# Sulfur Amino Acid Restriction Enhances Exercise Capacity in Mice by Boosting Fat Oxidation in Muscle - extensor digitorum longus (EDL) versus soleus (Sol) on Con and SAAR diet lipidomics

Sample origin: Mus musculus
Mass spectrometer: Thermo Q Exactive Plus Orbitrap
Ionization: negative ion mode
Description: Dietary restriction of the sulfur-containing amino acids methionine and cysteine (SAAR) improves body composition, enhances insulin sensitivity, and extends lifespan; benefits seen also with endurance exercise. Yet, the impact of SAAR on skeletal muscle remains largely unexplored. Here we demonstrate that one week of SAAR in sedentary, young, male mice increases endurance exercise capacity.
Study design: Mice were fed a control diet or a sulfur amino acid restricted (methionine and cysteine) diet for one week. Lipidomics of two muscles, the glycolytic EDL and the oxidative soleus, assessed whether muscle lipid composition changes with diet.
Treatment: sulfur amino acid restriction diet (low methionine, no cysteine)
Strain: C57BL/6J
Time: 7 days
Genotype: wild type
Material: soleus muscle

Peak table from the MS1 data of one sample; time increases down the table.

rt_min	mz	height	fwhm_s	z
5.57	263.994	1.9e5	19	-
5.57	250.015	1.5e5	17	-
5.59	221.852	1.5e5	30	-
5.62	863.067	4.2e4	10	-
5.64	273.833	3.9e4	14	-
5.64	483.133	3.1e4	10	-
5.67	297.823	4.5e4	26	-
5.67	494.224	3.3e4	14	-
5.69	436.228	4.2e4	10	-
5.69	214.810	3.5e4	13	-
5.71	498.220	5.1e4	17	-
5.71	288.995	4.8e4	22	-
5.74	572.257	4.4e4	14	-
5.74	341.830	4.1e4	23	-
5.74	508.203	4.0e4	16	-
5.74	266.850	3.7e4	19	-
5.74	303.823	3.6e4	16	-
5.76	333.156	3.5e4	19	-
5.79	421.173	1.5e5	16	-
5.79	725.361	6.8e4	32	-
5.79	477.214	4.7e4	7	-
5.79	501.213	3.5e4	13	-
5.79	357.880	3.4e4	13	-
5.81	625.309	3.6e4	14	-
5.83	477.199	6.7e4	25	-
5.83	361.224	4.5e4	23	-
5.83	652.327	3.9e4	16	-
5.83	411.239	3.1e4	6	-
5.86	790.540	6.6e4	42	1
5.86	397.128	4.9e4	10	-
5.86	224.827	4.3e4	20	-
5.86	256.979	4.0e4	17	-
5.86	547.240	3.8e4	14	-
5.86	309.135	3.6e4	10	-
5.88	637.346	7.4e4	62	-
5.88	528.230	6.4e4	30	-
5.88	799.398	3.7e4	10	-
5.88	213.015	3.1e4	7	-
5.96	534.264	5.2e4	22	-
5.96	347.187	3.3e4	14	-
5.98	602.268	4.6e4	16	-
5.98	555.247	4.2e4	12	-
6.00	329.140	8.4e4	19	-
6.03	355.856	5.8e4	50	-
6.03	578.290	5.6e4	36	-
6.03	319.879	4.5e4	27	-
6.03	490.239	4.3e4	19	-
6.03	582.241	4.1e4	13	-
6.03	455.266	4.0e4	14	-
6.05	280.984	5.1e4	36	-
6.05	667.319	4.7e4	34	-
6.05	222.830	4.1e4	25	-
6.08	407.012	8.8e4	10	-
6.08	324.180	8.6e4	10	-
6.08	480.209	8.4e4	16	-
6.08	264.158	5.7e4	7	-
6.08	711.380	5.5e4	36	-
6.08	419.266	5.3e4	14	-
6.08	287.129	5.1e4	16	-
6.08	513.230	5.0e4	20	-
6.10	489.235	1.7e5	55	-
6.10	640.285	7.5e4	58	-
6.10	520.286	4.9e4	17	-
6.10	522.263	4.9e4	20	-
6.10	437.209	4.5e4	13	-
6.12	537.256	1.3e5	19	-
6.12	611.293	9.7e4	16	-
6.12	737.323	8.0e4	14	-
6.12	255.088	5.2e4	27	-
6.12	212.137	5.2e4	10	-
6.12	487.218	4.9e4	23	-
6.15	473.987	1.9e5	11	-
6.15	475.983	1.9e5	11	-
6.15	877.430	1.6e5	14	1
6.15	201.150	1.5e5	17	-
6.15	573.233	1.1e5	16	-
6.15	584.257	1.0e5	42	-
6.15	613.265	9.2e4	34	-
6.15	579.267	6.1e4	50	-
6.15	575.272	6.1e4	53	-
6.15	512.235	5.7e4	24	-
6.15	393.229	5.0e4	7	-
6.15	645.313	4.6e4	10	-
6.17	526.215	1.7e5	17	-
6.17	221.082	1.6e5	24	-
6.17	792.351	1.3e5	13	-
6.17	600.251	1.3e5	17	-
6.17	463.220	1.1e5	29	-
6.17	566.246	1.0e5	31	-
6.17	709.366	8.6e4	50	-
6.17	605.282	8.2e4	45	-
6.17	839.368	7.4e4	7	-
6.17	674.288	6.5e4	9	-
6.17	647.269	6.0e4	11	-
6.17	477.980	6.0e4	7	-
6.17	615.281	6.0e4	42	-
6.17	331.156	5.1e4	6	-
6.17	411.203	4.7e4	35	-
6.19	483.201	1.1e5	23	-
6.19	603.302	8.2e4	68	-
